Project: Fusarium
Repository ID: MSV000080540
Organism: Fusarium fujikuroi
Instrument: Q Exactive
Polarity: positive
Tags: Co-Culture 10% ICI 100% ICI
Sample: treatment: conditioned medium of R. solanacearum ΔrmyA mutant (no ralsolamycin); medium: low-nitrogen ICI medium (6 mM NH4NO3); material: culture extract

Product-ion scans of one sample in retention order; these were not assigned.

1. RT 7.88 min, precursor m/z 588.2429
101.062 4
112.039 3
121.067 3
135.083 4
151.039 3
173.097 3
185.133 3
211.114 2
217.085 2
227.084 3
229.083 3
231.065 4
236.054 2
239.108 3
255.102 5
293.152 3
311.164 2
334.145 3
336.159 5
337.141 100
337.252 5
338.144 23
339.148 3
355.263 3
426.189 7
455.205 6
528.215 3
588.235 22

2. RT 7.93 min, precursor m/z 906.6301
319.242 5
337.253 22
338.256 6
353.247 2
355.262 4
427.285 2
429.300 100
430.303 29
431.307 3
436.174 4
445.294 10
446.299 7
447.310 75
448.314 21
464.282 7
483.332 2

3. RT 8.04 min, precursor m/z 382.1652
71.087 25
73.066 33
101.060 24
105.071 35
115.076 29
117.055 25
121.065 21
143.071 57
151.039 84
179.071 35
183.117 27
185.133 20
205.087 17
211.112 100
212.117 19
213.128 29
233.080 35
239.107 62
253.123 18
263.104 25
265.123 27
306.149 28
324.160 16
334.144 17
336.160 76
354.170 34
364.154 20
382.163 54

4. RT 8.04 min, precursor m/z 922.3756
218.042 3
236.053 21
237.059 3
241.121 3
267.136 5
323.114 2
436.173 20
437.167 6
452.168 20
453.172 9
454.183 83
455.198 32
456.203 8
491.181 100
492.184 24
493.179 19

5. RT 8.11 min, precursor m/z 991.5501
452.168 10
453.172 4
454.183 17
455.187 5
540.221 2
560.356 100
561.359 38
562.362 6

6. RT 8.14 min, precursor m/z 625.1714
105.034 20
221.096 12
249.091 100
250.094 18
314.129 3
335.238 2
337.253 2
454.184 2

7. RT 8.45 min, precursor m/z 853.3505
115.076 2
236.053 18
335.127 2
360.158 4
369.242 5
378.168 100
379.172 23
422.157 54
423.160 16
424.173 6
436.173 13
437.164 2
438.188 9
454.184 63
455.186 18

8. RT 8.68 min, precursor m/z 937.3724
183.081 2
267.135 8
336.161 6
354.169 5
364.154 2
382.166 2
406.164 4
418.162 2
436.173 100
437.177 23
438.183 4
486.322 2
524.190 2
526.242 13

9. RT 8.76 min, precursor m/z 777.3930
233.114 6
236.053 9
290.100 14
346.199 100
347.203 16
368.145 3
436.175 8
437.168 4
454.184 100
455.187 27

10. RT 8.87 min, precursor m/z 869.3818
267.136 5
269.152 2
274.105 20
275.109 3
280.145 3
290.100 31
291.103 5
335.126 3
436.173 40
437.176 22
438.189 100
439.192 26
440.196 3
454.184 69
455.187 21
456.191 3

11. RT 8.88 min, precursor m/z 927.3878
213.128 3
241.122 3
260.053 2
267.136 10
283.131 5
290.100 30
291.104 5
332.111 4
335.125 15
336.128 3
336.161 3
364.155 3
393.168 4
408.177 3
418.160 3
426.189 2
436.173 100
437.177 28
438.184 6
454.184 66
455.187 17
496.193 16
497.196 4
514.206 23
515.207 6

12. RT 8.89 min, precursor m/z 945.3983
185.133 3
213.126 5
241.121 2
267.135 5
290.100 14
291.103 3
336.160 3
337.139 4
398.127 3
426.189 8
436.172 10
437.174 3
454.184 58
455.186 16
512.225 3
514.205 100
515.209 28
516.209 3
